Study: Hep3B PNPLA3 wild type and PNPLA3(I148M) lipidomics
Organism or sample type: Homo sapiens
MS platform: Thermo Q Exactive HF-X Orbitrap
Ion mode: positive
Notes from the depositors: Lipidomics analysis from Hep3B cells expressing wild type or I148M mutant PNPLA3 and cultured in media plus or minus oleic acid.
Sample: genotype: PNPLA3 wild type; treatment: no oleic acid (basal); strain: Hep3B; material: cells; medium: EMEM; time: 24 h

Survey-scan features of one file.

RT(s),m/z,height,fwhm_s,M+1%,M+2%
788,822.600,5.6e5,5,-,-
789,858.598,1.4e6,11,-,-
789,812.544,1.3e6,53,-,-
789,1596.193,1.1e6,10,71,61
789,826.559,7.3e5,22,-,-
790,816.575,2.2e6,30,47,-
791,786.667,3.4e6,11,37,-
791,760.648,3.0e6,16,-,-
791,1534.089,7.3e5,7,-,-
791,786.757,6.7e5,8,-,-
791,810.664,6.6e5,7,-,-
792,753.549,4.5e6,8,44,-
792,313.273,3.4e6,8,18,-
792,1512.099,2.3e6,9,110,-
792,551.503,2.1e6,7,48,-
792,214.395,1.6e6,12,-,-
792,282.279,1.4e6,11,-,-
792,744.475,1.0e6,8,-,-
792,1335.850,9.6e5,4,75,-
792,1478.114,7.0e5,9,122,-
792,1488.100,4.9e6,6,96,43
792,1531.151,4.1e6,8,50,21
792,1504.130,3.1e6,10,87,46
792,566.550,1.4e6,8,56,-
792,939.822,1.2e6,7,66,-
792,1548.185,9.6e5,20,-,-
792,1526.111,8.4e5,14,-,-
792,782.505,7.9e5,8,-,-
792,956.847,7.6e5,9,-,-
792,1515.119,6.8e5,9,-,-
792,787.004,6.7e5,17,-,-
792,704.521,6.1e5,17,-,-
792,752.558,5.7e5,11,-,-
792,811.647,5.6e5,14,-,-
793,786.686,2.9e6,22,49,-
793,793.089,1.5e6,13,-,-
793,1552.128,1.1e6,8,85,-
793,1510.082,8.7e5,4,-,-
793,750.527,8.2e5,7,-,-
793,1574.202,7.9e5,10,-,-
793,738.650,7.6e5,7,-,-
793,794.106,7.4e5,11,-,-
793,1518.144,7.4e5,15,80,-
793,828.507,6.3e5,6,-,-
793,659.513,6.0e5,87,-,-
793,755.480,5.3e5,10,-,-
795,795.609,9.1e5,12,-,-
795,805.625,8.2e5,17,-,-
796,824.557,2.9e6,19,-,-
796,790.612,1.7e6,16,-,-
796,1573.196,1.6e6,13,-,-
796,1482.905,1.1e6,7,90,-
796,786.710,9.7e5,11,-,-
796,870.552,7.3e5,15,-,-
796,772.641,6.5e5,12,-,-
796,1149.770,6.4e5,5,-,-
796,786.782,6.0e5,5,-,-
797,809.651,3.3e6,17,-,-
797,840.575,2.6e6,12,48,-
797,780.190,1.8e6,13,-,-
797,341.305,8.4e5,9,-,-
798,786.515,2.4e6,22,54,-
798,786.532,2.3e6,18,45,-
798,830.637,1.7e6,15,58,-
798,760.503,1.6e6,14,-,-
798,876.569,8.0e5,16,-,-
799,631.565,4.9e6,7,56,10
799,908.622,4.4e6,6,60,17
799,780.552,1.9e6,75,-,-
799,891.596,1.7e6,6,67,-
799,825.559,1.6e6,18,-,-
799,781.180,8.1e5,17,-,-
799,944.558,6.4e5,17,59,-
799,954.833,6.3e5,4,-,-
799,779.565,1.4e6,14,-,-
799,214.395,1.1e6,10,-,-
799,913.578,6.9e5,7,-,-
800,798.599,3.8e6,21,-,-
800,1279.825,2.5e6,7,80,37
801,818.606,2.3e6,17,56,24
802,771.636,1.5e6,12,-,-
802,781.556,1.1e6,55,-,-
802,1323.041,9.9e5,7,93,52
802,700.606,8.0e5,21,-,-
802,615.534,5.6e5,7,-,-
803,799.603,2.0e6,17,-,-
803,1349.059,1.3e6,9,96,51
804,579.438,4.3e6,7,41,11
804,1106.755,9.3e5,8,67,-
804,829.679,7.9e5,11,60,-
804,849.620,5.6e5,15,-,-
805,558.509,5.7e6,6,44,9
805,523.472,3.8e6,6,36,-
805,1309.835,1.1e6,7,102,32
805,1119.914,8.9e5,5,62,-
805,1099.986,5.6e5,4,-,-
805,703.655,5.6e5,70,-,-
806,285.242,3.6e6,8,21,-
806,806.568,3.0e6,10,45,-
806,691.527,8.0e5,5,-,-
